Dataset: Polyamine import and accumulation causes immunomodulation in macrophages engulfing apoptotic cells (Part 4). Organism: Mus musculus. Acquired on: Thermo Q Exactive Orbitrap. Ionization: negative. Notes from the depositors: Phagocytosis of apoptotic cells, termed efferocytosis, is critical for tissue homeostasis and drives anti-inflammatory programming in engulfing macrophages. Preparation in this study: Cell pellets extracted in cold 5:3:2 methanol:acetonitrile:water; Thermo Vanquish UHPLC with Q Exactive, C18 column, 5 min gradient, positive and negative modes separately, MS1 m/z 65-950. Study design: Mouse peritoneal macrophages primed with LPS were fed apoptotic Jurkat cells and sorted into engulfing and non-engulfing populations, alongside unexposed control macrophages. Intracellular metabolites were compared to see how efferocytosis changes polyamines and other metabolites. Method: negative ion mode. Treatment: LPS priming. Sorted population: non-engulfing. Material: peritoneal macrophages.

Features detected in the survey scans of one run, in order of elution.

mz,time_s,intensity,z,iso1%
111.055,239,9.8e4,-,-
180.040,239,1.6e4,-,-
164.057,239,1.3e4,-,-
125.899,239,3.7e4,-,-
132.038,239,1.5e4,-,-
110.043,239,1.3e5,-,-
125.054,239,4.8e4,-,-
153.066,239,3.5e4,-,-
141.066,239,3.1e4,-,-
137.071,239,3.0e4,-,-
207.105,239,2.7e4,-,-
149.054,239,2.3e4,-,-
219.175,239,1.2e4,-,-
124.003,240,3.4e4,-,-
83.043,240,2.4e4,-,-
146.046,240,2.3e4,-,-
296.828,240,2.0e4,-,-
181.072,240,1.6e4,-,-
106.043,240,3.1e4,-,-
389.309,240,2.4e4,-,-
126.066,240,2.2e4,-,-
141.998,240,1.1e4,-,-
110.071,240,8.8e4,-,-
217.853,240,7.0e4,-,-
108.044,240,4.9e4,-,-
214.859,240,3.7e4,-,-
218.851,240,2.0e4,-,-
131.060,240,1.8e4,-,-
156.040,240,1.6e4,-,-
149.071,240,1.5e4,-,-
234.819,240,1.1e4,-,-
102.026,240,1.0e4,-,-
112.050,241,2.9e4,-,-
92.026,241,3.2e4,-,-
162.030,242,2.2e4,-,-
316.890,242,1.8e4,-,-
158.955,242,1.5e4,-,-
334.797,242,1.4e4,-,-
346.055,242,1.2e4,-,-
135.055,242,8.3e4,-,-
98.043,242,5.6e4,-,-
124.039,242,5.3e4,-,-
96.044,242,3.0e4,-,-
153.029,242,2.4e4,-,-
117.002,242,1.4e5,-,-
190.061,242,2.0e4,-,-
110.036,242,1.9e4,-,-
122.043,242,1.6e4,-,-
118.028,242,1.5e4,-,-
200.057,242,1.5e4,-,-
120.031,242,1.2e4,-,-
142.086,242,1.1e4,-,-
164.065,243,1.5e4,-,-
94.982,243,1.1e4,-,-
217.072,243,1.0e4,-,-
165.066,243,1.2e4,-,-
100.932,244,2.8e4,-,-
337.796,244,1.7e4,-,-
172.050,244,1.3e4,-,-
207.088,244,1.2e4,-,-
147.019,244,9.1e3,-,-
151.060,244,8.0e4,-,-
166.061,244,6.0e4,-,-
161.912,244,2.8e4,-,-
190.964,244,2.7e4,-,-
218.963,244,1.6e4,-,-
125.071,244,1.5e4,-,-
159.938,244,1.2e4,-,-
339.796,244,1.1e4,-,-
142.061,245,1.8e4,-,-
117.019,245,1.8e4,-,-
242.872,245,1.6e4,-,-
134.054,245,9.9e3,-,-
193.072,245,4.2e4,-,-
94.028,245,5.5e4,-,-
219.088,245,1.4e4,-,-
149.071,245,1.2e4,-,-
169.061,246,4.3e4,-,-
167.056,246,2.0e4,-,-
158.035,246,1.9e4,-,-
338.795,246,1.8e4,-,-
236.870,246,1.4e4,-,-
97.028,246,1.3e4,-,-
117.037,246,1.1e4,-,-
136.039,246,1.7e4,-,-
135.970,246,1.4e4,-,-
270.860,246,1.1e4,-,-
98.034,246,7.6e4,-,-
151.050,246,7.3e4,-,-
182.056,246,2.8e4,-,-
217.072,246,1.4e4,-,-
103.017,246,1.3e4,-,-
142.982,246,1.2e4,-,-
178.993,246,9.9e3,-,-
208.072,246,9.7e3,-,-
106.044,247,2.2e4,-,-
108.027,247,2.2e4,-,-
168.077,247,1.8e4,-,-
96.027,247,1.7e4,-,-
189.041,247,1.4e4,-,-
238.912,247,1.1e4,-,-
172.050,247,9.7e3,-,-
102.026,247,1.5e4,-,-
212.910,247,1.1e4,-,-
176.948,247,9.3e3,-,-
108.008,248,1.9e4,-,-
167.045,248,1.9e4,-,-
112.022,248,1.1e4,-,-
144.922,248,2.7e4,-,-
141.984,248,1.9e4,-,-
203.056,248,1.6e4,-,-
149.034,248,2.5e4,-,-
157.024,248,1.2e4,-,-
212.848,248,1.1e4,-,-
129.065,249,1.2e4,-,-
272.860,249,1.4e4,-,-
219.175,249,1.2e4,-,-
133.922,249,1.0e4,-,-
165.066,249,9.5e3,-,-
185.045,249,7.4e3,-,-
85.039,250,2.6e4,-,-
101.982,250,1.5e4,-,-
143.053,250,1.1e4,-,-
162.077,250,9.3e3,-,-
151.014,250,1.1e4,-,-
112.026,250,9.5e3,-,-
161.011,250,1.0e4,-,-
159.938,250,8.7e3,-,-
112.988,251,1.4e4,-,-
199.169,251,1.0e4,-,-
125.059,251,9.9e3,-,-
68.024,251,7.3e3,-,-
147.019,251,1.1e4,-,-
111.027,251,1.1e4,-,-
92.013,252,8.7e3,-,-
100.998,252,2.7e4,-,-
145.024,252,8.4e3,-,-
173.056,252,8.6e3,-,-
153.021,252,8.0e3,-,-
106.016,253,8.5e3,-,-
114.006,253,7.9e3,-,-
159.084,253,1.3e4,-,-
273.883,254,1.3e4,-,-
219.175,254,1.2e4,-,-
83.995,254,7.4e3,-,-
138.038,254,7.6e3,-,-
139.002,254,7.6e3,-,-
154.927,256,1.3e4,-,-
214.939,256,1.2e4,-,-
78.984,256,8.8e3,-,-
106.043,256,8.6e3,-,-
136.961,256,7.8e3,-,-
143.053,256,9.4e3,-,-
131.035,257,1.7e4,-,-
94.982,257,8.9e3,-,-
164.956,257,5.0e4,-,-
232.965,257,3.3e4,-,-
168.972,257,1.2e4,-,-
103.017,257,1.2e4,-,-
276.991,257,1.1e4,-,-
102.026,257,7.9e3,-,-
129.065,257,6.7e3,-,-
157.011,257,8.8e3,-,-
181.008,258,2.8e4,-,-
230.955,258,1.7e4,-,-
223.019,258,1.3e4,-,-
234.981,258,1.3e4,-,-
139.039,258,9.0e3,-,-
300.952,258,8.1e3,-,-
218.949,258,7.5e4,-,-
194.988,258,3.4e4,-,-
204.970,258,2.9e4,-,-
178.972,258,2.5e4,-,-
262.976,258,1.6e4,-,-
244.970,258,1.2e4,-,-
185.045,258,9.9e3,-,-
109.984,258,8.4e3,-,-
154.995,258,7.5e3,-,-
131.000,258,7.0e3,-,-
138.018,259,2.9e4,-,-
180.972,259,2.3e4,-,-
198.965,259,1.9e4,-,-
220.965,259,1.5e4,-,-
220.913,259,1.2e4,-,-
256.926,259,1.1e4,-,-
126.995,259,9.5e3,-,-
142.011,259,9.4e3,-,-
159.084,259,8.4e3,-,-
116.971,259,3.1e4,-,-
209.003,259,1.8e4,-,-
258.942,259,1.4e4,-,-
248.960,259,1.4e4,-,-
286.937,259,1.2e4,-,-
208.920,259,9.8e3,-,-
218.963,259,9.8e3,-,-
186.077,259,9.7e3,-,-
246.981,259,9.0e3,-,-
200.954,259,7.8e3,-,-
144.073,260,6.5e3,-,-
118.968,261,7.7e3,-,-
